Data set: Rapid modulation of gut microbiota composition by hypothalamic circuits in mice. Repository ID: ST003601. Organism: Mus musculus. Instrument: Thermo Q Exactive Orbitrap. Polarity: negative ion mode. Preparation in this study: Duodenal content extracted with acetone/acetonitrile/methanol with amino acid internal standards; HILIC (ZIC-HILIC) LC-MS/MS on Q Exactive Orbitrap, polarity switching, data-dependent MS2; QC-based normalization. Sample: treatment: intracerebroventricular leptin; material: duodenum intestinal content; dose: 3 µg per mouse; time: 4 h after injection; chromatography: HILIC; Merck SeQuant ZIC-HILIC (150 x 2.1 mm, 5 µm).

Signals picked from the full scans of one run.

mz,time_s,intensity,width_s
295.228,653,4.0e4,25
137.106,656,1.3e5,51
125.006,659,6.4e5,13
191.995,659,4.2e5,13
154.059,659,3.5e5,57
182.980,659,1.3e5,13
213.125,659,7.5e4,38
231.099,659,6.2e4,13
176.094,659,5.6e4,48
104.036,659,5.1e4,32
210.078,659,4.7e4,45
163.026,662,5.7e5,54
90.981,662,3.9e5,19
134.048,662,3.8e5,442
207.052,662,3.3e5,61
90.999,662,2.6e5,26
161.047,662,2.4e5,73
114.057,662,2.3e5,48
174.100,662,1.7e5,38
224.078,662,8.6e4,13
92.011,662,8.2e4,70
109.042,662,5.9e4,67
243.171,662,4.6e4,35
218.964,666,3.5e5,13
172.959,666,3.0e5,13
101.025,666,2.3e5,32
558.289,666,1.8e5,10
144.993,666,5.7e4,35
227.141,666,5.1e4,57
98.950,666,5.1e4,25
128.934,669,6.9e5,16
170.014,669,6.9e5,13
173.010,669,6.8e5,13
140.987,669,6.0e5,22
274.140,669,5.6e5,13
345.178,669,5.6e5,13
155.000,669,5.1e5,16
320.092,669,5.0e5,10
500.246,669,4.8e5,13
72.009,669,4.1e5,16
375.188,669,3.9e5,19
122.059,669,3.1e5,13
187.943,669,3.1e5,13
179.057,669,2.9e5,22
232.931,669,2.8e5,16
175.026,669,2.3e5,16
332.147,669,1.8e5,13
77.029,669,1.6e5,13
203.937,669,1.6e5,13
119.049,669,1.6e5,13
302.047,669,1.4e5,16
514.283,669,1.4e5,16
190.019,669,1.3e5,13
386.204,669,1.3e5,16
164.057,669,1.2e5,16
72.993,669,1.2e5,10
229.937,669,1.1e5,16
130.931,669,1.0e5,16
191.021,669,9.6e4,10
254.982,669,9.6e4,25
372.189,669,8.4e4,29
116.930,669,8.4e4,19
286.141,669,8.2e4,19
168.982,669,7.0e4,16
99.010,669,6.4e4,29
402.199,669,5.7e4,25
131.047,669,4.9e4,45
390.870,669,4.8e4,29
302.136,672,4.5e5,16
196.029,672,3.4e5,13
256.049,672,1.4e5,13
260.125,672,1.1e5,13
215.140,672,1.0e5,16
182.981,672,8.1e4,25
117.057,672,6.0e4,127
235.926,672,3.0e4,13
214.024,675,2.4e5,13
133.020,675,1.3e5,25
118.057,675,1.2e5,19
327.233,675,6.9e4,77
125.026,675,3.8e4,32
283.113,678,4.5e5,13
201.125,678,2.1e5,57
208.083,678,3.6e4,19
82.947,678,3.0e4,29
156.992,681,2.5e5,13
173.094,681,2.3e5,22
273.020,681,1.8e5,35
460.204,681,1.3e5,13
230.115,681,8.0e4,22
96.010,681,6.5e4,29
104.036,681,6.3e4,19
146.083,681,5.2e4,16
124.956,681,3.3e4,32
221.061,685,6.3e5,19
176.001,685,5.3e5,10
361.173,685,3.8e5,13
187.110,685,3.8e5,51
68.996,685,3.4e5,32
146.967,685,3.3e5,22
178.974,685,2.2e5,10
142.052,685,1.5e5,45
66.010,685,1.4e5,38
135.972,685,8.3e4,32
178.978,685,7.3e4,29
467.301,685,5.1e4,35
139.005,685,4.1e4,29
389.168,688,6.1e5,13
86.000,688,3.0e5,41
71.014,688,2.8e5,25
132.869,688,2.6e5,13
134.866,688,1.1e5,13
229.006,688,7.9e4,48
193.036,691,6.0e5,13
303.233,691,1.7e5,45
171.079,691,1.3e5,19
233.930,691,7.8e4,29
168.029,694,4.2e5,13
267.098,694,3.6e5,13
217.084,694,1.8e5,10
375.275,694,7.6e4,42
400.279,694,4.5e4,231
192.068,694,4.4e4,32
135.032,697,7.1e5,35
304.003,697,5.8e5,10
792.862,701,7.1e5,10
414.043,701,5.2e5,13
758.869,701,3.5e5,10
622.893,701,3.4e5,10
157.013,701,3.2e5,22
262.976,701,1.8e5,13
398.951,701,1.4e5,13
62.241,701,1.3e5,13
91.015,701,1.1e5,67
79.239,701,8.2e4,13
112.954,704,3.2e5,13
112.980,704,2.6e5,19
127.003,704,2.1e5,16
222.984,704,7.8e4,16
94.012,704,7.8e4,217
228.081,707,1.8e5,13
84.991,707,1.3e5,32
201.002,707,6.9e4,29
290.971,707,3.3e4,35
484.998,710,4.1e5,13
391.016,710,3.9e5,13
68.996,710,3.5e5,32
158.058,710,3.1e5,234
127.053,710,2.7e5,10
412.998,710,2.0e5,16
129.977,717,5.4e5,16
261.022,717,4.7e4,32
189.089,720,7.5e5,13
74.025,720,4.5e5,19
193.036,720,4.2e5,29
90.980,720,3.5e5,35
92.035,720,6.1e4,16
118.006,720,3.5e4,16
115.016,720,3.5e4,38
137.106,720,3.0e4,29
77.029,720,2.6e4,26
201.089,723,3.1e5,10
91.027,723,2.9e5,13
238.994,723,1.9e5,13
66.010,723,1.2e5,100
182.980,723,1.0e5,45
90.990,723,7.8e4,48
200.018,726,3.9e5,13
149.047,726,2.8e5,13
155.000,726,1.8e5,64
275.088,726,8.7e4,16
308.099,726,7.5e4,42
156.068,726,4.5e4,32
361.173,730,2.1e5,13
222.000,730,2.1e5,16
505.225,730,1.5e5,13
217.008,730,1.5e5,16
289.987,730,9.5e4,16
171.079,730,6.6e4,74
181.038,730,4.4e4,67
121.006,730,3.3e4,84
219.099,733,7.5e5,13
68.996,733,3.7e5,16
347.157,733,1.7e5,13
116.037,733,1.6e5,35
83.026,733,1.5e5,77
102.021,733,1.4e5,26
165.042,733,1.3e5,160
91.011,733,1.3e5,10
566.277,733,1.2e5,13
90.989,733,5.6e4,35
99.009,733,4.1e4,16
229.156,733,3.9e4,26
183.005,733,3.7e4,29
107.995,733,3.6e4,19
248.078,733,3.1e4,87
227.141,733,3.0e4,29
475.216,733,2.8e4,16
359.168,736,7.4e5,10
216.099,736,2.6e5,10
229.012,736,1.4e5,32
418.195,736,8.8e4,10
258.916,736,4.8e4,29
69.009,736,3.9e4,71
236.005,736,3.1e4,42
202.084,739,3.3e5,16
182.997,739,1.5e5,29
91.990,739,5.8e4,22
317.147,742,2.8e5,13
247.093,742,2.3e5,13
347.040,742,1.3e5,19
84.010,742,4.8e4,173
232.925,742,3.6e4,22
84.944,742,3.5e4,42
62.985,742,2.4e4,16
172.062,742,2.2e4,26
435.119,746,3.8e5,16
86.000,746,3.6e5,90
203.068,746,2.3e5,29
188.982,746,1.4e5,19
142.983,746,1.1e5,55
157.013,746,9.9e4,26
126.021,746,6.2e4,55
185.057,746,5.5e4,19
453.285,746,5.3e4,35
159.067,746,5.2e4,205
125.001,746,4.8e4,35
313.098,746,3.7e4,38
165.076,746,3.3e4,13
168.982,746,2.6e4,26
230.034,749,5.4e5,16
235.954,749,3.5e5,29
128.961,749,2.6e5,93
218.964,749,2.6e5,45
238.068,749,2.5e5,10
172.959,749,1.8e5,48
208.935,749,1.1e5,29
254.015,749,9.1e4,22
243.060,749,8.0e4,22
119.948,749,7.9e4,22
135.972,749,7.2e4,83
197.964,749,6.4e4,64
210.932,749,6.0e4,29
82.955,749,5.0e4,74
289.068,749,4.8e4,176
166.015,749,4.1e4,58
188.934,749,3.5e4,16
98.026,749,3.4e4,67
286.951,749,3.0e4,29
183.056,749,2.6e4,80
73.971,749,2.3e4,42
68.996,752,4.3e5,19
300.049,752,3.4e5,16
331.126,752,1.4e5,10
404.179,752,1.2e5,16
169.052,752,1.1e5,83
304.115,752,1.1e5,35
226.997,752,4.3e4,26
325.238,752,4.3e4,26
180.016,752,3.5e4,35
134.051,752,2.4e4,22
242.076,755,5.2e5,13
233.078,755,1.4e5,13
182.923,758,2.9e4,58
91.028,761,3.6e5,22
303.131,761,8.2e4,22
138.032,761,4.4e4,55
118.006,761,3.9e4,55
139.005,761,3.8e4,51
255.010,761,3.6e4,64
304.236,761,3.3e4,16
235.926,761,3.3e4,42
239.078,761,2.9e4,19
194.083,761,2.8e4,29
246.109,765,4.7e5,13
451.267,765,4.1e5,13
301.017,765,3.8e5,13
78.958,765,1.4e5,16
299.026,765,8.5e4,13
152.997,765,4.8e4,35
78.957,765,4.6e4,22
218.104,765,4.6e4,58
192.067,765,3.7e4,19
129.032,765,3.3e4,26
347.060,765,2.9e4,13
232.094,768,4.8e5,13
147.031,768,8.7e4,135
277.123,768,4.3e4,19
157.038,768,3.1e4,51
156.006,768,3.0e4,54
115.005,771,6.8e5,45
274.104,771,5.6e5,13
133.010,771,2.1e5,32
133.021,771,1.8e5,61
423.275,771,5.8e4,84
165.031,771,3.5e4,67
159.966,774,4.3e5,23
216.929,774,3.8e5,19
134.866,774,3.0e5,35
174.948,774,2.6e5,16
175.026,774,2.4e5,42
187.942,774,2.2e5,58
232.931,774,2.1e5,55
176.937,774,1.9e5,13
173.010,774,1.9e5,90
399.275,774,1.7e5,141
292.923,774,1.6e5,10
232.944,774,1.5e5,32
78.959,774,1.5e5,23
314.905,774,1.3e5,16
136.864,774,1.3e5,39
229.937,774,1.2e5,42
229.012,774,9.9e4,22
336.888,774,9.4e4,13
230.991,774,9.3e4,13
191.020,774,9.0e4,23
334.125,774,8.3e4,16
207.015,774,7.9e4,13
260.088,774,7.3e4,32
154.929,774,7.0e4,29
124.985,774,6.4e4,13
249.942,774,5.9e4,51
196.895,774,5.5e4,26
514.283,774,5.4e4,90
180.932,774,5.1e4,23
125.001,774,4.7e4,52
186.934,774,3.9e4,32
238.021,774,3.8e4,26
198.918,774,3.6e4,23
362.875,774,3.2e4,26
116.908,774,3.1e4,29
453.304,774,2.8e4,23
132.869,778,4.9e5,39
175.073,778,3.9e5,16
90.982,778,2.5e5,23
301.130,778,1.9e5,13
284.916,778,1.3e5,16
336.595,778,1.1e5,13
267.953,778,6.9e4,42
252.924,778,3.8e4,26
143.036,778,3.4e4,45
194.925,778,3.3e4,77
178.052,778,2.8e4,54
216.099,781,3.3e5,13
181.948,781,1.4e5,32
189.052,781,8.8e4,16
229.006,781,7.1e4,29
259.022,781,6.2e4,23
131.047,784,4.2e5,13
276.120,784,1.7e5,13
133.022,784,1.5e5,26
182.998,784,1.2e5,61
437.252,784,1.0e5,16
188.943,784,3.7e4,29
192.034,784,2.8e4,61
91.028,787,3.8e5,45
90.980,787,3.0e5,13
233.078,787,2.8e5,13
146.029,787,1.6e5,42
172.099,787,8.1e4,23
96.010,787,7.9e4,96
159.973,787,6.4e4,71
107.995,787,6.0e4,19
73.030,787,5.1e4,90
360.153,787,5.1e4,32
413.179,787,5.0e4,19
183.005,787,4.9e4,93
300.932,787,4.1e4,19
156.926,787,3.5e4,23
221.903,787,3.5e4,26
268.078,791,1.3e5,10
88.989,791,6.6e4,39
317.147,791,6.0e4,13
321.087,791,5.3e4,51
174.042,791,5.2e4,87
254.926,791,3.7e4,29
201.002,791,2.6e4,13
62.985,791,2.1e4,26
246.110,794,4.0e5,13
248.922,794,2.5e5,35
129.977,794,2.0e5,26
157.977,794,1.0e5,32
102.958,794,6.8e4,26
157.013,794,6.5e4,26
333.142,794,6.4e4,35
119.948,794,6.0e4,19
103.005,794,6.0e4,74
467.301,794,5.8e4,96
139.005,794,3.7e4,16
267.146,797,7.4e5,13
140.987,797,4.6e5,87
68.996,797,3.9e5,16
235.954,797,2.5e5,26
202.084,797,2.2e5,13
217.992,797,1.3e5,23
317.110,797,1.2e5,19
322.044,797,6.0e4,13
130.959,797,5.3e4,67
233.930,797,4.8e4,55
114.057,797,3.5e4,23
